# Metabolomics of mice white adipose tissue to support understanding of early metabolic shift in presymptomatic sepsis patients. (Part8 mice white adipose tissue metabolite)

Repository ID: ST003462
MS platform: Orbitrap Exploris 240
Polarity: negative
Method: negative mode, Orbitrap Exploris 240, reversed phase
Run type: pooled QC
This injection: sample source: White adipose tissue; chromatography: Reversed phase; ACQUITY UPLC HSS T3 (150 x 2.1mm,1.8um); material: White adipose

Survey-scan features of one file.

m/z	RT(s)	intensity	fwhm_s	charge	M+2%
203.087	3	4.0e4	13	-	-
169.925	4	1.2e5	8	-	-
122.894	4	5.1e4	10	-	-
188.942	6	5.8e4	16	-	-
322.879	6	4.5e4	7	-	-
335.862	7	7.0e4	15	-	-
556.720	7	4.1e4	11	-	-
348.859	7	1.9e5	57	-	-
233.931	7	1.5e5	61	-	-
133.907	7	9.2e4	16	-	-
232.931	7	6.9e4	57	-	-
611.718	7	6.8e4	11	1	-
337.861	7	5.5e4	15	-	-
654.720	7	5.4e4	7	1	-
340.855	7	4.9e4	23	-	-
222.950	7	4.9e4	10	-	-
525.808	7	3.9e4	7	-	-
533.775	7	3.2e4	19	-	-
646.687	7	3.2e4	13	-	-
511.793	8	1.9e5	10	-	-
143.935	8	1.6e5	61	-	-
465.787	8	1.5e5	56	1	17
494.790	8	1.2e5	16	-	-
362.875	8	8.6e4	60	-	-
184.957	8	7.4e4	17	-	-
148.919	8	5.7e4	65	-	-
496.790	8	5.6e4	17	-	-
189.932	8	5.1e4	35	-	-
408.789	8	5.0e4	16	-	-
194.924	8	3.3e4	17	-	-
100.905	9	1.1e5	15	-	-
102.934	9	1.1e5	62	-	-
482.790	9	9.4e4	18	-	-
330.887	9	8.9e4	14	-	-
453.786	9	7.9e4	55	-	-
554.720	9	7.8e4	12	1	-
349.868	9	6.8e4	55	-	-
334.880	9	6.3e4	11	-	-
316.870	9	5.1e4	11	-	-
420.790	9	3.5e4	9	-	-
